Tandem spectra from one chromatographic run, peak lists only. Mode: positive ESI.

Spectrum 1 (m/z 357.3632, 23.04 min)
    57.0702: 3
    69.0693: 66
    70.0727: 6
    71.0850: 32
    81.0685: 4
    83.0857: 70
    84.0907: 2
    85.1007: 22
    86.1031: 3
    95.0852: 2
    97.1010: 100
    98.1033: 7
    99.1155: 6
    111.1161: 53
    112.1164: 4
    125.1325: 16
    139.1502: 4
    153.1654: 2

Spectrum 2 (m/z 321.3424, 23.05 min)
    69.0701: 100
    70.0741: 7
    71.0850: 34
    72.0946: 3
    83.0846: 96
    84.0896: 3
    85.1008: 25
    97.1011: 93
    98.1042: 6
    100.1275: 2
    111.1164: 38
    125.1320: 14
    139.1485: 3

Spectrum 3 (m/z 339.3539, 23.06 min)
    69.0688: 72
    71.0854: 24
    72.0894: 5
    83.0861: 87
    84.0877: 10
    85.1020: 23
    95.0923: 5
    97.1007: 100
    98.1044: 13
    111.1160: 55
    125.1324: 14

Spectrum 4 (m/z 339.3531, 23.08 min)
    67.0496: 5
    69.0701: 77
    71.0842: 32
    81.0700: 6
    83.0846: 94
    84.0875: 9
    85.1026: 23
    97.1005: 100
    98.1034: 6
    111.1157: 57
    125.1324: 15
    167.1672: 5

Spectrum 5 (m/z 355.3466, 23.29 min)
    67.0530: 13
    69.0700: 39
    71.0855: 32
    81.0703: 56
    83.0854: 75
    84.0872: 10
    85.0986: 18
    95.0855: 100
    96.0896: 10
    97.1003: 61
    109.1013: 81
    110.1022: 6
    111.1171: 23
    123.1169: 35
    137.1347: 17
    151.1460: 7
    211.2165: 6
    249.2612: 6

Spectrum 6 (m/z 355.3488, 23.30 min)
    67.0543: 21
    69.0703: 48
    71.0483: 15
    71.0864: 19
    81.0700: 83
    83.0846: 50
    85.1006: 20
    95.0859: 100
    97.1010: 50
    109.1009: 88
    110.1004: 9
    111.1159: 28
    123.1152: 34
    125.1309: 9
    137.1346: 14
    151.1477: 9
    179.1757: 6
    319.3363: 7

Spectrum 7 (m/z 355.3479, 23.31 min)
    67.0541: 22
    69.0690: 38
    71.0479: 6
    71.0848: 18
    81.0691: 47
    83.0860: 54
    84.0874: 9
    85.0643: 7
    85.0994: 13
    95.0855: 100
    96.0893: 9
    97.1000: 49
    109.1013: 71
    110.1053: 6
    111.1153: 25
    113.0985: 5
    123.1159: 31
    151.1482: 6

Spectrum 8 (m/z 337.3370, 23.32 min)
    67.0534: 38
    69.0697: 35
    71.0480: 6
    71.0872: 15
    79.0513: 5
    81.0703: 67
    82.0794: 6
    83.0845: 69
    85.0647: 6
    85.0984: 9
    95.0867: 100
    96.0920: 6
    97.1009: 32
    109.1016: 56
    111.1145: 16
    123.1163: 37
    137.1356: 8
    151.1399: 6

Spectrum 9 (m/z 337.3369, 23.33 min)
    67.0538: 15
    69.0700: 48
    71.0482: 16
    71.0853: 18
    81.0698: 66
    83.0848: 55
    85.0640: 6
    85.1010: 17
    95.0857: 100
    96.0886: 16
    97.1001: 57
    98.1023: 5
    99.0778: 5
    109.1016: 76
    110.1019: 10
    111.1141: 18
    123.1152: 42
    137.1322: 13

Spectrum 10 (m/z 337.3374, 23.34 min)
    67.0536: 29
    69.0686: 41
    70.0733: 5
    71.0843: 21
    81.0694: 61
    83.0851: 54
    85.1009: 8
    95.0855: 100
    96.0883: 9
    97.1016: 39
    98.1022: 5
    109.1006: 64
    110.1056: 7
    111.1189: 13
    123.1171: 22
    137.1302: 15
    155.1417: 5
    319.3258: 6

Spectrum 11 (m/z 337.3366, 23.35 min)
    67.0521: 24
    69.0697: 24
    71.0473: 5
    71.0853: 18
    81.0694: 51
    83.0856: 44
    84.0904: 5
    85.0637: 8
    85.0995: 11
    95.0851: 100
    96.0873: 7
    97.1002: 25
    109.1004: 53
    110.1037: 6
    111.1181: 11
    123.1165: 23
    137.1294: 7
    151.1465: 4

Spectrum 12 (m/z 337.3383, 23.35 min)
    67.0539: 32
    69.0705: 32
    71.0497: 10
    71.0857: 14
    81.0700: 55
    82.0723: 8
    83.0856: 54
    85.0636: 7
    85.0995: 17
    93.0710: 6
    94.0725: 6
    95.0855: 100
    96.0880: 11
    97.1014: 46
    109.1004: 79
    111.1176: 11
    123.1157: 36
    137.1323: 8

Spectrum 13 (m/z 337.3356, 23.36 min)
    67.0531: 24
    69.0696: 44
    71.0493: 14
    71.0855: 24
    81.0690: 59
    82.0744: 8
    83.0862: 62
    85.0640: 8
    85.1027: 19
    95.0854: 100
    96.0874: 6
    97.1016: 24
    109.1011: 74
    110.1044: 8
    111.1169: 11
    123.1174: 26
    137.1318: 11
    319.3263: 7

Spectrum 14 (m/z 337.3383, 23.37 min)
    67.0551: 16
    69.0701: 26
    71.0476: 12
    71.0848: 19
    81.0701: 68
    83.0849: 50
    85.0636: 5
    85.1013: 16
    95.0856: 100
    96.0902: 5
    97.1021: 32
    98.1054: 5
    109.1012: 60
    110.1029: 8
    111.1147: 20
    123.1171: 27
    125.1290: 5
    137.1283: 6

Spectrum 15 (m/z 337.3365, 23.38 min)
    67.0540: 19
    69.0694: 35
    71.0474: 4
    71.0844: 26
    81.0695: 67
    83.0866: 48
    85.0664: 7
    85.0999: 8
    95.0861: 100
    96.0904: 6
    97.1005: 41
    109.1012: 77
    110.1058: 8
    111.1163: 19
    123.1164: 40
    137.1365: 7
    193.1956: 5
    319.3299: 5

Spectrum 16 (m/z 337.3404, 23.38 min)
    67.0545: 31
    69.0693: 44
    71.0489: 11
    71.0855: 30
    79.0545: 6
    81.0699: 82
    83.0838: 60
    85.0652: 20
    85.1019: 16
    95.0858: 92
    96.0884: 14
    97.1011: 65
    109.1010: 100
    111.1178: 27
    123.1175: 35
    124.1216: 7
    137.1319: 9
    319.3389: 6

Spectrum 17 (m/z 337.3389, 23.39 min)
    67.0539: 18
    69.0701: 51
    71.0477: 18
    71.0861: 17
    81.0687: 92
    83.0860: 36
    85.0653: 20
    85.0981: 20
    95.0855: 100
    96.0884: 10
    97.1004: 46
    98.1036: 10
    109.1013: 73
    110.1073: 14
    111.1135: 20
    123.1143: 36
    137.1323: 9
    151.1442: 9

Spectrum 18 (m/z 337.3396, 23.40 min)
    67.0540: 38
    69.0691: 45
    71.0483: 5
    71.0838: 27
    81.0691: 79
    83.0853: 44
    85.0644: 15
    85.0993: 20
    95.0855: 100
    96.0880: 6
    97.1009: 59
    109.1004: 85
    110.1070: 12
    111.1176: 26
    123.1147: 34
    124.1362: 6
    137.1336: 8
    151.1474: 9

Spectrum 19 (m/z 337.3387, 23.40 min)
    67.0547: 23
    69.0698: 44
    71.0864: 12
    81.0691: 98
    82.0745: 12
    83.0848: 35
    85.0643: 25
    85.0994: 21
    86.0689: 8
    94.0732: 8
    95.0857: 100
    96.0883: 9
    97.1002: 50
    109.1008: 89
    111.1166: 14
    123.1178: 31
    125.1355: 6
    151.1453: 9

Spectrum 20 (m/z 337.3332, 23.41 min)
    67.0538: 25
    69.0697: 33
    71.0485: 7
    71.0836: 19
    81.0691: 52
    83.0854: 44
    85.0641: 25
    85.1015: 15
    95.0848: 100
    97.1012: 48
    98.1079: 7
    99.0795: 15
    109.1009: 81
    110.1306: 7
    111.1161: 26
    123.1165: 31
    137.1325: 12
    151.1448: 13

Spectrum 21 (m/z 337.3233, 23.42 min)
    67.0548: 43
    69.0684: 43
    71.0851: 19
    81.0690: 70
    82.0740: 9
    83.0857: 49
    85.0627: 17
    85.0997: 27
    95.0841: 100
    96.0891: 13
    97.0998: 63
    99.0772: 15
    109.1007: 83
    111.1192: 19
    123.1162: 59
    124.1178: 10
    137.1347: 16
    165.1610: 9

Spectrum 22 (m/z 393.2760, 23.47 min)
    149.0220: 17
    150.0318: 4
    376.0825: 3
    376.2573: 100
    377.2641: 34
    378.2597: 7

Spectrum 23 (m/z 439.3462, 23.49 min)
    81.0700: 100
    95.0813: 6
    119.0855: 7
    121.1023: 9
    137.1329: 78
    138.1359: 14
    147.1176: 5
    159.1134: 6
    161.1460: 6
    163.1486: 7
    177.1576: 5
    192.0879: 5
    219.1388: 5
    257.2231: 6
    285.2223: 6
    303.2349: 6

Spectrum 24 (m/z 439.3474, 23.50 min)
    79.0504: 4
    81.0695: 100
    82.0735: 12
    95.0881: 11
    107.0842: 7
    137.1342: 81
    138.1356: 13
    149.1238: 4
    149.1432: 4
    151.1217: 5
    165.1543: 5
    175.1437: 6
    215.1842: 8
    247.1707: 5
    257.2365: 5
    258.2296: 6
    285.2174: 5
    303.2294: 11

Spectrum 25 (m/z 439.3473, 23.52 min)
    67.0534: 5
    79.0534: 9
    81.0695: 100
    82.0740: 7
    95.0881: 5
    109.1032: 8
    135.1139: 3
    137.1322: 81
    138.1366: 12
    147.1127: 3
    151.0709: 3
    159.1246: 3
    161.1329: 3
    175.1540: 3
    257.2222: 5
    286.2653: 4
    303.2303: 8

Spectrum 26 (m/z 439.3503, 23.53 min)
    81.0694: 100
    82.0713: 6
    93.0687: 4
    95.0842: 12
    119.0991: 5
    137.1326: 89
    138.1392: 6
    145.1187: 7
    149.1306: 4
    151.0627: 4
    161.1335: 7
    217.1503: 5
    235.1745: 5
    257.2377: 4
    268.1074: 4
    285.2178: 4
    303.2334: 13
    304.2494: 7

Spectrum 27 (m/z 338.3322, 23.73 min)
    69.0701: 58
    71.0859: 47
    81.0698: 29
    83.0856: 82
    85.1013: 24
    95.0866: 38
    97.0645: 32
    97.1011: 100
    100.0750: 38
    109.1007: 29
    111.1162: 29
    114.0917: 36
    121.1022: 44
    125.0949: 20
    128.1041: 29
    135.1158: 25
    149.1270: 19
    163.1457: 22

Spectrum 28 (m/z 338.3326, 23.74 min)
    69.0691: 80
    71.0843: 37
    81.0704: 33
    83.0843: 100
    85.1000: 47
    95.0850: 57
    97.0662: 27
    97.1005: 80
    100.0749: 37
    107.0851: 23
    109.1010: 38
    111.0795: 23
    111.1161: 48
    114.0921: 38
    121.0999: 38
    128.1086: 21
    135.1163: 28
    149.1325: 25

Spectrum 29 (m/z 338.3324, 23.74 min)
    69.0703: 100
    71.0856: 30
    81.0704: 61
    83.0856: 82
    85.1019: 26
    95.0836: 38
    97.0650: 22
    97.1013: 90
    100.0750: 25
    109.1018: 29
    111.0806: 35
    111.1172: 34
    114.0901: 45
    121.1010: 26
    123.1150: 27
    125.0953: 23
    139.1105: 20
    149.1320: 37

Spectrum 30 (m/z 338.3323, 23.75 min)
    69.0707: 65
    71.0848: 32
    81.0689: 31
    83.0848: 100
    86.0598: 28
    95.0860: 43
    97.0633: 34
    97.1007: 88
    100.0764: 41
    107.0839: 19
    109.1004: 41
    111.1176: 30
    114.0918: 54
    121.0989: 35
    123.1191: 21
    128.1073: 29
    135.1181: 29
    149.1322: 22

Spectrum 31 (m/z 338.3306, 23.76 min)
    69.0689: 65
    71.0850: 33
    81.0696: 52
    83.0849: 100
    85.1013: 21
    95.0846: 46
    97.0649: 26
    97.1004: 97
    100.0750: 31
    109.0987: 22
    111.0827: 24
    111.1171: 37
    114.0906: 45
    121.1010: 34
    125.0945: 25
    128.1055: 28
    135.1151: 37
    149.1316: 19

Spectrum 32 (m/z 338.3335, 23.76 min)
    69.0691: 81
    71.0840: 36
    81.0692: 53
    83.0850: 90
    85.1007: 30
    86.0595: 30
    93.0698: 26
    95.0847: 39
    97.1007: 100
    100.0767: 27
    107.0847: 22
    111.1166: 47
    114.0888: 54
    121.1019: 39
    125.0949: 23
    128.1068: 24
    135.1146: 35
    149.1307: 32

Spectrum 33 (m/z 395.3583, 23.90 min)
    69.0695: 7
    81.0683: 7
    95.0847: 7
    119.1019: 9
    145.1004: 15
    147.1166: 9
    159.1092: 12
    161.1301: 8
    173.1443: 6
    243.2071: 7
    293.1891: 7
    294.1888: 6
    376.2564: 100
    377.2599: 79
    378.2500: 11

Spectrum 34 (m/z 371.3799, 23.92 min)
    55.0548: 3
    69.0699: 62
    71.0851: 34
    81.0658: 6
    83.0849: 71
    84.0901: 5
    85.0999: 34
    86.1007: 4
    95.0822: 3
    97.1012: 100
    98.1043: 11
    99.1137: 14
    109.0998: 4
    111.1159: 52
    112.1224: 5
    125.1339: 21
    126.1351: 4
    139.1571: 6

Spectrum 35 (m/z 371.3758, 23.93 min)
    69.0691: 55
    70.0689: 4
    71.0863: 39
    72.0882: 5
    81.0689: 5
    83.0849: 100
    84.0919: 5
    85.1005: 32
    86.1040: 4
    95.0841: 4
    97.1014: 91
    98.1069: 7
    99.1172: 7
    111.1170: 65
    125.1326: 20
    139.1469: 6
    153.1608: 5
    155.1840: 4

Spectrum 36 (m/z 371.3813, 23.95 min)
    69.0696: 68
    70.0745: 4
    71.0853: 32
    72.0910: 5
    81.0694: 3
    83.0853: 78
    84.0850: 5
    85.1026: 25
    97.1000: 100
    98.1053: 8
    99.1168: 4
    111.1149: 74
    112.1191: 5
    113.1326: 3
    125.1322: 16
    139.1472: 6
    153.1655: 4
    155.2026: 3

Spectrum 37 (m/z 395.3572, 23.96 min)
    71.0886: 12
    81.0697: 9
    85.1023: 8
    93.0703: 6
    95.0831: 7
    109.1013: 7
    121.1306: 7
    133.0972: 7
    135.1178: 6
    147.1189: 13
    159.1167: 17
    161.1450: 6
    187.1343: 11
    341.3305: 7
    376.2546: 100
    377.2632: 65
    378.2731: 15
    395.3565: 9

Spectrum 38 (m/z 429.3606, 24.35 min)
    81.0697: 50
    96.0876: 32
    97.1070: 36
    107.0885: 31
    109.1016: 32
    111.1177: 49
    123.1101: 26
    155.1113: 94
    159.1198: 65
    161.1309: 28
    163.1058: 27
    163.1568: 28
    175.1081: 72
    201.1621: 34
    393.3499: 54
    411.3620: 100
    412.3639: 31

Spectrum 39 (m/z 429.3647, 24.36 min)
    67.0541: 34
    81.0678: 66
    83.0939: 43
    85.1002: 41
    93.0688: 62
    95.0862: 65
    123.1180: 49
    125.0640: 33
    147.1138: 57
    149.1403: 32
    155.1021: 64
    175.1097: 100
    177.1198: 31
    179.1786: 32
    213.1635: 54
    393.3497: 56
    411.3565: 86
    412.3705: 55

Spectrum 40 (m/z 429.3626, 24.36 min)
    67.0567: 26
    79.0653: 26
    95.0841: 64
    97.0988: 30
    109.1013: 33
    111.1141: 33
    111.1364: 30
    121.1006: 31
    137.0965: 26
    149.1308: 26
    155.1053: 58
    159.1177: 32
    163.1096: 32
    175.1167: 35
    247.1630: 26
    393.3423: 46
    411.3547: 100
    412.3607: 50

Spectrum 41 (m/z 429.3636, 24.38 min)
    81.0663: 5
    83.0849: 5
    95.0844: 8
    97.1018: 4
    99.1141: 3
    109.0997: 6
    111.1133: 5
    123.1141: 6
    145.1030: 4
    155.1055: 6
    159.1155: 4
    175.1092: 10
    203.1468: 3
    231.1977: 4
    393.3761: 5
    411.3643: 11
    412.3627: 5
    429.3695: 100

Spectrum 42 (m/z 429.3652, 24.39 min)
    81.0686: 6
    85.0995: 4
    95.0849: 11
    109.1037: 3
    111.1137: 4
    123.1127: 4
    131.0847: 5
    149.0894: 4
    155.1150: 4
    159.1133: 4
    175.1106: 10
    247.2422: 3
    253.1965: 5
    271.2011: 4
    393.3575: 5
    411.3559: 13
    411.4209: 5
    429.3714: 100

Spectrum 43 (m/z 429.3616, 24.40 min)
    71.0837: 36
    81.0691: 86
    95.0833: 60
    109.1020: 42
    123.1157: 70
    137.1342: 34
    157.0992: 28
    159.1123: 60
    161.1321: 27
    175.1110: 86
    247.1671: 28
    253.1882: 43
    275.2101: 29
    383.3609: 29
    393.3431: 29
    394.3674: 33
    411.3617: 100
    412.3647: 47

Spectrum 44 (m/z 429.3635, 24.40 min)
    69.0695: 4
    81.0708: 10
    83.0850: 5
    85.1002: 5
    95.0878: 3
    107.0836: 6
    157.0972: 4
    175.1130: 5
    187.1388: 5
    195.1399: 3
    229.1960: 3
    253.2357: 4
    393.3453: 9
    394.3713: 5
    411.3632: 18
    412.3700: 7
    413.3669: 3
    429.3699: 100

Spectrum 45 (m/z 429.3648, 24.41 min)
    67.0553: 4
    71.0828: 4
    81.0691: 6
    83.0838: 7
    85.0995: 4
    95.0852: 5
    107.0874: 4
    109.1003: 7
    157.1007: 3
    163.1018: 5
    175.1126: 6
    185.1496: 6
    247.2333: 4
    257.2082: 4
    393.3447: 6
    411.3689: 13
    412.3571: 6
    429.3712: 100

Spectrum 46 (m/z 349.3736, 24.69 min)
    67.0535: 3
    69.0696: 93
    70.0702: 10
    71.0852: 47
    72.0866: 5
    81.0697: 4
    83.0850: 85
    84.0855: 6
    85.1015: 27
    95.0857: 3
    97.1017: 100
    98.1059: 8
    111.1163: 45
    125.1307: 12
    173.1267: 3

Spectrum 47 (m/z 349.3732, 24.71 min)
    57.0714: 2
    57.0870: 3
    69.0696: 72
    70.0760: 4
    71.0855: 31
    81.0681: 5
    83.0844: 74
    84.0886: 9
    85.1000: 27
    95.0831: 3
    97.1002: 100
    98.1046: 6
    99.1125: 10
    111.1172: 40
    112.1196: 3
    113.1364: 4
    125.1299: 12
    127.1481: 2

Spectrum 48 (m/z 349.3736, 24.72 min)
    57.0707: 3
    69.0699: 76
    70.0721: 7
    71.0848: 47
    72.0888: 4
    81.0672: 6
    83.0847: 99
    84.0890: 7
    85.1017: 24
    97.1004: 100
    98.1028: 15
    99.1211: 3
    111.1174: 39
    112.1180: 7
    113.1334: 3
    125.1324: 14
    126.1592: 4
    153.1671: 3

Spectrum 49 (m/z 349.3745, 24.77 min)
    69.0682: 83
    71.0849: 48
    72.0850: 6
    81.0665: 6
    83.0855: 80
    84.0864: 5
    85.1012: 44
    97.1019: 100
    98.1039: 15
    99.1157: 5
    109.1003: 6
    111.1164: 37
    112.1166: 6
    125.1335: 14
    139.1440: 7

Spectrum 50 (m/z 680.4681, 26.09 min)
    551.4214: 6
    552.3369: 5
    607.3854: 35
    608.3773: 14
    663.4446: 100
    664.4456: 34
    665.4565: 9

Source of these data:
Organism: Eremophila annosocaulis
Acquired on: micrOTOF-Q II
Study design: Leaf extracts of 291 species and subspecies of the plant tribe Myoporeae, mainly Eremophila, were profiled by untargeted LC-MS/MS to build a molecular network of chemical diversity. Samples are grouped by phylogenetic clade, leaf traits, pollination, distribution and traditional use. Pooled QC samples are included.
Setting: eremean
Material: leaf extract
Phylogenetic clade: h12
Project: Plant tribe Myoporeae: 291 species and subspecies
